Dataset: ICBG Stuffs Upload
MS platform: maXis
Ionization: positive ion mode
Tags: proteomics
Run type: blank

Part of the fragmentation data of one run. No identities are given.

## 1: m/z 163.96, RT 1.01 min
moderate (15-50%) at m/z 53.15	78.41	88.96	104.01	106.97	111.96	116.94	116.97	124.08	125.98	133.07	134.48	142.99	152.95	163.96.
major (above 50% of base peak) at m/z 115.97	124.97	133.98.

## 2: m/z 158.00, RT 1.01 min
moderate (15-50%) at m/z 73.68	88.96	97.96	106.27	106.96	110.02	113.96	116.47	116.94	124.97	128.96	134.94	134.98	138.95	142.98	145.49.
major (above 50% of base peak) at m/z 115.97	133.98.

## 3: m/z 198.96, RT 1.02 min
moderate (15-50%) at m/z 68.28	69.18	95.74	114.72	120.94	138.79	140.96	159.00	173.97	178.93	195.01.
major (above 50% of base peak) at m/z 116.93	138.95	156.96	158.97	174.98	175.97	176.98.

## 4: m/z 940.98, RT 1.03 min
major (above 50% of base peak) at m/z 260.94	339.46	377.49	396.86	442.49	451.48	462.52	507.50	537.75	565.96	768.69	776.70	790.02	829.96	855.58	901.99	918.64	922.03.

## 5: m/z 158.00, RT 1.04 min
moderate (15-50%) at m/z 72.90	73.90	88.96	103.46	106.96	108.97	115.97	116.93	116.97	120.94	124.97	125.48	131.98	134.94	143.49	152.95.
major (above 50% of base peak) at m/z 97.96	133.98.

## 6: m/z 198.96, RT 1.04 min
moderate (15-50%) at m/z 45.58	80.12	80.34	84.26	120.95	133.38	138.96	139.95	140.96	152.95	153.05	158.97	175.97	176.98	192.97	192.99.
major (above 50% of base peak) at m/z 156.96	174.97.

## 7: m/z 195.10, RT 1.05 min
moderate (15-50%) at m/z 74.66	86.95	91.23	100.91	116.93	128.90	134.95	138.96	142.90	152.96	154.95	169.94	170.96	175.00	188.97.
major (above 50% of base peak) at m/z 156.96	156.96	174.98.

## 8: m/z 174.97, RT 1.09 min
minor (below 15%) at m/z 108.92	117.94	121.94	125.47	133.98	134.48	154.99	163.96.
moderate (15-50%) at m/z 81.71	101.50	115.97	124.97	138.96	142.98	156.96	157.97	158.97.
major (above 50% of base peak) at m/z 174.97.

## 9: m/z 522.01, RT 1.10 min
moderate (15-50%) at m/z 97.10	152.99	186.99	433.92.
major (above 50% of base peak) at m/z 95.01	162.59	237.46	312.47	327.28	330.47	331.88	339.48	368.97	395.50	407.85	408.99	450.98	464.83.

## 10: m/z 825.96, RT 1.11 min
moderate (15-50%) at m/z 72.71	149.95	169.72	171.00	244.82	247.90	263.91	268.88	283.20	319.93	378.89	693.26	695.95	822.07	826.04	826.05	826.13.
major (above 50% of base peak) at m/z 825.95.

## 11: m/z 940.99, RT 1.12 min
moderate (15-50%) at m/z 824.67.
major (above 50% of base peak) at m/z 330.47	440.86	451.47	480.48	498.48	507.48	516.52	636.23	659.00	659.99	678.00	691.77	716.67	769.93	791.64	796.67	903.02.

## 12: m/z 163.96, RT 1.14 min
moderate (15-50%) at m/z 61.12	104.00	115.97	116.94	120.10	134.95	134.98	140.23	154.95	163.97.
major (above 50% of base peak) at m/z 106.96	118.98	124.98	125.48	127.94	133.98	142.99	152.95.

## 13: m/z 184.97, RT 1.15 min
moderate (15-50%) at m/z 53.67	77.41	88.96	97.96	98.96	103.36	118.93	125.48	134.48	134.94	134.98	136.47	138.96	143.97	174.97.
major (above 50% of base peak) at m/z 124.98	133.98	142.98.

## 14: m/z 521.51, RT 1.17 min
major (above 50% of base peak) at m/z 95.01	132.58	166.03	167.94	229.97	236.44	238.96	246.91	263.46	263.88	312.82	339.48	346.81	359.27	364.42	395.50	464.96	509.94.

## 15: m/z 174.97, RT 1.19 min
moderate (15-50%) at m/z 54.20	106.97	116.93	122.15	124.97	133.98	136.94	139.96	140.96	143.98	146.95	152.96	158.97	163.96	175.01.
major (above 50% of base peak) at m/z 138.95	156.96	174.97.

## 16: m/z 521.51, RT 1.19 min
moderate (15-50%) at m/z 45.55	175.98	235.48	312.45	331.93	396.00	431.94	442.01	442.85.
major (above 50% of base peak) at m/z 95.01	247.93	292.94	342.92	367.52	389.37	395.46	453.95	495.82.

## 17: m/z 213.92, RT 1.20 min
moderate (15-50%) at m/z 78.93	89.45	97.96	106.96	116.47	116.97	118.94	134.50	145.96	154.99	167.91	174.97	181.97	200.95	207.03.
major (above 50% of base peak) at m/z 115.97	124.97	142.99.

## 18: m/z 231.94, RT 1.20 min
moderate (15-50%) at m/z 183.36.
major (above 50% of base peak) at m/z 89.53	118.94	168.80	168.92	169.00	177.90	178.91	180.92	184.98	194.90	199.93	200.95	206.95	208.44	208.93	212.91	216.94.

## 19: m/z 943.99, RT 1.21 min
minor (below 15%) at m/z 89.94	508.02	677.96	853.07	879.68	922.09.
moderate (15-50%) at m/z 339.98	480.48	579.94	648.69	672.30	749.67	758.68	772.00	889.46	901.29	944.11.
major (above 50% of base peak) at m/z 944.00.

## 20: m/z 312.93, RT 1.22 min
moderate (15-50%) at m/z 92.47	135.12	137.10	137.56	197.12	221.13	236.87	239.93	246.89	248.95	255.90	259.97	260.89	270.92	273.88	299.90.
major (above 50% of base peak) at m/z 276.92	294.92.

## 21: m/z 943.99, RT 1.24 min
minor (below 15%) at m/z 498.50	604.96	701.75	885.63	922.00.
moderate (15-50%) at m/z 424.48	480.48	481.99	507.48	534.82	545.94	677.95	766.63	798.12	812.66	834.62	935.25.
major (above 50% of base peak) at m/z 943.98.

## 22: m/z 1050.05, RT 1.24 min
minor (below 15%) at m/z 215.09	1018.29.
moderate (15-50%) at m/z 109.30	714.72	735.70	881.91	922.04	932.57	938.58	945.01	1006.91.
major (above 50% of base peak) at m/z 129.05	135.01	739.53	1005.97.

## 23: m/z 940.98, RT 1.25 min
major (above 50% of base peak) at m/z 110.72	188.98	262.93	330.47	395.48	442.52	498.52	499.48	507.47	507.51	507.99	545.93	657.99	699.52	699.89	717.73	740.88	902.10.

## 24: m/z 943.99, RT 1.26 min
minor (below 15%) at m/z 348.50	462.97	509.90	565.97	730.78	789.97.
moderate (15-50%) at m/z 226.95	303.39	348.00	381.45	424.50	451.49	576.70	677.77	826.62	876.57	921.99.
major (above 50% of base peak) at m/z 943.99.

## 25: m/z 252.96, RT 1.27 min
minor (below 15%) at m/z 66.39	82.91	133.91	155.25	159.90	168.76	191.94	194.94	208.50	217.94	235.95	239.95.
moderate (15-50%) at m/z 180.92	198.93	212.91	216.94	252.95.
major (above 50% of base peak) at m/z 234.95.

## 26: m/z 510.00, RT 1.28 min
moderate (15-50%) at m/z 200.95	441.81.
major (above 50% of base peak) at m/z 235.48	274.86	276.89	342.37	345.10	348.89	361.88	407.16	418.32	430.85	435.84	438.82	456.81	457.83	474.84	493.31.

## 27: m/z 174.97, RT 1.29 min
moderate (15-50%) at m/z 78.03	89.45	102.35	104.86	109.00	116.93	119.60	121.97	140.95	157.96	158.98	172.96.
major (above 50% of base peak) at m/z 120.95	124.98	138.95	144.98	150.98	156.97.

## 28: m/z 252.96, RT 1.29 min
moderate (15-50%) at m/z 56.64	112.11	131.29	152.95	164.51	173.94	180.92	181.92	199.92	204.78	216.94	218.93	235.95	236.95	252.91	252.96.
major (above 50% of base peak) at m/z 198.93	234.95.

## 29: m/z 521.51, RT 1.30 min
major (above 50% of base peak) at m/z 77.42	102.15	133.53	155.98	166.03	226.85	226.96	236.96	248.94	320.99	321.92	348.98	349.38	354.86	364.86	367.32	377.90	507.95.

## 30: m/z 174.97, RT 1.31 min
moderate (15-50%) at m/z 48.78	51.18	65.41	91.58	91.75	106.96	116.93	122.95	125.27	125.97	138.95	139.95	140.97	156.55	158.97	172.96.
major (above 50% of base peak) at m/z 156.96	174.97.

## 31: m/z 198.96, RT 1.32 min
moderate (15-50%) at m/z 75.31	85.78	98.29	122.95	138.96	139.95	140.96	148.96	152.99	153.95	158.97	173.47	176.98	178.99	194.99.
major (above 50% of base peak) at m/z 120.95	156.97	174.97.

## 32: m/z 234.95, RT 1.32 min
moderate (15-50%) at m/z 55.78	67.50	130.28	168.94	170.97	174.99	178.93	182.14	193.96	198.93	200.92	200.94	201.92	216.95	229.96	232.89.
major (above 50% of base peak) at m/z 180.91	234.95.

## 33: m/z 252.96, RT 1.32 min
moderate (15-50%) at m/z 63.34	87.89	91.06	93.09	132.95	137.25	158.44	173.05	180.91	199.93	208.93	216.94	218.93	230.93	248.43	252.95.
major (above 50% of base peak) at m/z 198.93	234.95.

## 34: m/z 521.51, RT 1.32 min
major (above 50% of base peak) at m/z 175.99	237.47	249.90	334.86	339.49	348.49	348.88	362.87	368.48	374.81	381.79	387.00	395.48	411.96	444.00	454.96	482.79	483.00.

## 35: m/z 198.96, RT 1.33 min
moderate (15-50%) at m/z 100.03	102.95	109.03	118.75	122.55	122.95	134.11	134.94	140.96	152.96	157.96	162.93	175.97	178.92.
major (above 50% of base peak) at m/z 138.95	156.98	174.98	176.98.

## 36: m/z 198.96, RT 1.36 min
moderate (15-50%) at m/z 88.96	101.18	113.97	117.06	119.96	122.95	135.96	139.95	168.97	179.45	194.99.
major (above 50% of base peak) at m/z 120.96	134.95	138.95	138.98	156.97	174.98	176.98.

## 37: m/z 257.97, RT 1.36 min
moderate (15-50%) at m/z 46.36	113.09	127.95	128.05	134.94	140.91	143.49	163.96	188.97	191.41	193.91	198.92	199.14	200.93	221.97	235.94	236.95.
major (above 50% of base peak) at m/z 234.95.

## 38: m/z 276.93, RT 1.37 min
moderate (15-50%) at m/z 74.47	82.57	88.52	134.94	170.93	170.97	173.00	198.95	199.89	203.88	206.40	212.91	217.00	219.92	243.92.
major (above 50% of base peak) at m/z 198.93	216.94	234.95.

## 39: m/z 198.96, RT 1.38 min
moderate (15-50%) at m/z 50.07	60.63	62.89	120.95	132.50	132.91	140.97	144.46	176.94	176.98	179.97	185.91	194.91	194.99.
major (above 50% of base peak) at m/z 122.95	138.95	156.97	174.98.

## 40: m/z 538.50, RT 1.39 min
major (above 50% of base peak) at m/z 143.91	173.01	226.49	248.99	320.91	329.98	330.51	339.48	368.48	374.85	386.48	390.82	395.49	404.48	406.98	410.88	422.89	440.31.

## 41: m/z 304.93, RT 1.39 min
moderate (15-50%) at m/z 68.19	233.89	237.88	239.88	243.40	243.90	245.89	251.92	261.91	264.89	265.96	269.03	280.41	281.93	284.91.
major (above 50% of base peak) at m/z 227.88	234.95	263.91.

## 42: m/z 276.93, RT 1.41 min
moderate (15-50%) at m/z 77.42	162.93	170.96	183.44	183.90	199.93	216.94	234.95	235.94	254.91.
major (above 50% of base peak) at m/z 74.55	109.45	116.93	127.94	134.94	198.94	230.93	243.93.

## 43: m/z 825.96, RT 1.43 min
moderate (15-50%) at m/z 120.98	175.98	182.93	266.88	358.88	427.90	431.96	509.74	563.95	576.24	581.90	586.74	693.93	697.93	711.46	826.03.
major (above 50% of base peak) at m/z 581.93	825.96.

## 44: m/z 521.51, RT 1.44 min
moderate (15-50%) at m/z 150.96	150.98	153.00	175.40	246.92	248.41	329.85	340.50	352.84	365.71	438.31	451.82	518.25.
major (above 50% of base peak) at m/z 282.44	303.93	394.40	395.48	442.16.

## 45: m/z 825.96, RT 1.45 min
moderate (15-50%) at m/z 238.97	250.92	254.92	357.91	358.90	442.08	455.98	543.99	561.91	581.93	581.97	693.97	698.69	711.97	822.05	826.05.
major (above 50% of base peak) at m/z 263.90	825.96.

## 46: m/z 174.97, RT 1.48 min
moderate (15-50%) at m/z 88.96	106.96	116.93	125.97	133.98	134.94	134.98	135.95	146.45	147.96	158.99	168.54	170.97	174.97.
major (above 50% of base peak) at m/z 120.94	138.95	140.96	156.96.

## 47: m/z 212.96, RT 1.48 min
moderate (15-50%) at m/z 88.95	99.96	106.97	124.97	135.54	142.98	156.97	178.91.
major (above 50% of base peak) at m/z 77.38	97.96	110.84	115.97	116.47	116.97	133.98	143.49	154.97	203.93.

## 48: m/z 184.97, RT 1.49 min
moderate (15-50%) at m/z 55.15	79.19	106.96	107.46	116.47	125.48	125.97	130.96	134.02	143.01	147.98	156.98	157.02	172.97	174.98.
major (above 50% of base peak) at m/z 115.97	120.96	133.98.

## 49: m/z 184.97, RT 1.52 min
moderate (15-50%) at m/z 88.92	97.96	104.96	107.96	115.97	116.01	116.97	125.47	134.94	134.98	145.48	146.95	156.97	170.97	176.98.
major (above 50% of base peak) at m/z 106.97	124.98	133.98.

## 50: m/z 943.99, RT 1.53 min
minor (below 15%) at m/z 470.51	657.98	692.70	920.79.
moderate (15-50%) at m/z 47.14	331.97	395.49	442.49	468.53	480.56	645.29	645.57	664.39	833.09	881.68	902.01	903.05.
major (above 50% of base peak) at m/z 944.01.

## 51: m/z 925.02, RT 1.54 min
minor (below 15%) at m/z 319.94	321.93	453.94	565.96	657.95	657.99	677.97	678.98	791.00.
moderate (15-50%) at m/z 789.99	923.01.
major (above 50% of base peak) at m/z 922.01.

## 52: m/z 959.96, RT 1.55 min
moderate (15-50%) at m/z 179.11	247.04	312.46	332.47	358.47	451.48	480.48	677.99	711.97	714.95	785.78	789.96	902.02	958.00.
major (above 50% of base peak) at m/z 507.51	666.09	700.15	718.64.

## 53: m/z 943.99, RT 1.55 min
minor (below 15%) at m/z 867.83.
moderate (15-50%) at m/z 386.47	395.99	442.48	498.49	499.02	545.94	611.20	647.70	657.99	658.98	773.61	791.01	877.10	922.00	930.59	943.59.
major (above 50% of base peak) at m/z 943.99.

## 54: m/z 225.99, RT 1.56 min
moderate (15-50%) at m/z 98.96	104.96	122.98	137.06	156.42	167.91	173.93	175.02	182.01	182.94	191.93	216.93.
major (above 50% of base peak) at m/z 120.95	138.96	156.98	174.99	184.97	200.95.

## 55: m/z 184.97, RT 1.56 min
moderate (15-50%) at m/z 88.95	89.45	93.07	97.96	104.96	106.96	115.97	118.97	120.95	136.95	137.45	140.68	140.95	143.48	145.47	174.98.
major (above 50% of base peak) at m/z 133.98	142.99.

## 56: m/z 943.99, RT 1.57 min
minor (below 15%) at m/z 146.67	150.97	156.43	199.90	527.93	635.82	678.68	724.22	764.67	789.97	790.03	903.02	944.16.
moderate (15-50%) at m/z 135.00	386.88	451.48	713.66.
major (above 50% of base peak) at m/z 943.99.

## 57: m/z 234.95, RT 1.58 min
major (above 50% of base peak) at m/z 85.43	133.98	140.93	159.13	171.97	177.91	180.92	182.91	182.94	183.02	183.07	184.15	198.93	208.93	215.09	216.94	217.94	234.95.

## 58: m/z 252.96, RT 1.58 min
minor (below 15%) at m/z 124.83.
moderate (15-50%) at m/z 45.68	73.17	123.74	141.41	165.90	180.92	185.93	194.02	198.93	207.90	208.94	212.92	213.92	216.94	235.94	252.95.
major (above 50% of base peak) at m/z 234.95.

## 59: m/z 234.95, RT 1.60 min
moderate (15-50%) at m/z 79.58	105.22	106.97	117.97	128.06	145.02	158.97	168.92	169.93	176.99	177.90	186.94	192.95	218.92	232.97.
major (above 50% of base peak) at m/z 198.93	216.95	234.95.

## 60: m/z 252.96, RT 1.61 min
minor (below 15%) at m/z 48.60	63.25	107.09	134.94	143.36	155.92	165.07.
moderate (15-50%) at m/z 158.92	183.91	216.94	217.92	222.94	230.93	236.95	239.93	252.95.
major (above 50% of base peak) at m/z 198.93	234.95.

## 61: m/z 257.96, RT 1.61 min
moderate (15-50%) at m/z 124.98	130.07	134.94	175.94	194.91	194.95	216.93.
major (above 50% of base peak) at m/z 159.13	198.94	199.91	200.92	202.94	230.94	236.94	248.93	248.96	252.97	254.98.

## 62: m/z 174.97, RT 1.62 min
moderate (15-50%) at m/z 56.87	97.96	106.97	116.93	116.97	120.95	122.95	133.98	134.49	139.96	152.95	154.96	158.97	163.96	170.41.
major (above 50% of base peak) at m/z 138.95	156.97	174.98.

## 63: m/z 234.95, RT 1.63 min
moderate (15-50%) at m/z 47.40	82.80	100.29	132.91	155.92	159.00	170.93	211.93	218.93.
major (above 50% of base peak) at m/z 97.96	116.93	180.92	198.93	200.95	208.94	214.44	216.94	234.95.

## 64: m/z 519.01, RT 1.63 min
major (above 50% of base peak) at m/z 150.97	188.97	209.45	229.92	311.85	320.46	321.93	339.48	339.98	345.81	348.48	368.48	380.80	386.98	402.74	448.43	483.80	496.75.

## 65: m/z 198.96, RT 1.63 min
moderate (15-50%) at m/z 48.60	55.89	73.00	83.99	97.96	116.93	116.96	120.96	122.95	128.14	128.95	137.34	146.07	175.97.
major (above 50% of base peak) at m/z 138.96	156.96	174.97	176.98.

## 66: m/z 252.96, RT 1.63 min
minor (below 15%) at m/z 159.93	172.97	192.68	199.90	234.99.
moderate (15-50%) at m/z 146.12	162.12	183.92	191.18	216.93	218.92	235.94	235.96	236.94	249.94	252.95.
major (above 50% of base peak) at m/z 198.93	234.95.

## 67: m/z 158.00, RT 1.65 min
moderate (15-50%) at m/z 88.96	98.96	106.96	115.97	116.97	124.97	125.01	125.47	125.98	134.06	143.48	152.95	154.96.
major (above 50% of base peak) at m/z 133.98	134.47	134.94	138.95	142.98.

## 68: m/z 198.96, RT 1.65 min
moderate (15-50%) at m/z 55.25	88.57	94.95	116.76	123.95	138.95	140.96	141.97	142.99	143.95	147.43	152.95	158.97	176.98	192.99	193.98.
major (above 50% of base peak) at m/z 156.97	174.97.

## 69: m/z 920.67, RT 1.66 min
minor (below 15%) at m/z 256.96	259.93	287.94	545.95	566.93	658.01.
moderate (15-50%) at m/z 156.01	247.93	321.93	433.94	453.95	657.97	678.97	790.99	807.98.
major (above 50% of base peak) at m/z 565.97	677.98	789.99.

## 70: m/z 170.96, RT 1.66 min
moderate (15-50%) at m/z 53.57	73.47	91.20	102.99	116.93	130.94	133.98	139.95	146.35	153.95	163.96	168.93	170.96.
major (above 50% of base peak) at m/z 106.97	134.49	134.94	142.98	152.95.

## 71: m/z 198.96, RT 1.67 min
moderate (15-50%) at m/z 54.62	70.31	103.22	116.93	120.95	131.95	134.94	134.96	139.34	139.97	140.96	164.97	175.97	176.98.
major (above 50% of base peak) at m/z 138.97	156.97	158.97	174.98.

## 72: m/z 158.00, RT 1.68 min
moderate (15-50%) at m/z 61.13	89.46	97.96	98.47	115.97	116.93	124.98	125.97	134.48	134.95	135.95	143.49	144.49	152.96.
major (above 50% of base peak) at m/z 106.96	133.98	134.99	142.99.

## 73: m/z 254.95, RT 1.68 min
moderate (15-50%) at m/z 156.97	172.01	175.89	180.93	191.47	195.90	199.92	200.93	208.93	218.95	230.92	235.94	236.95	237.16	252.96.
major (above 50% of base peak) at m/z 198.93	216.94	234.95.

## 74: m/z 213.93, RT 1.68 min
moderate (15-50%) at m/z 116.47	120.96	142.98	143.98	152.95	171.42	198.02.
major (above 50% of base peak) at m/z 72.87	97.95	107.47	115.96	124.97	129.98	133.98	150.96	152.00	163.96	195.00.
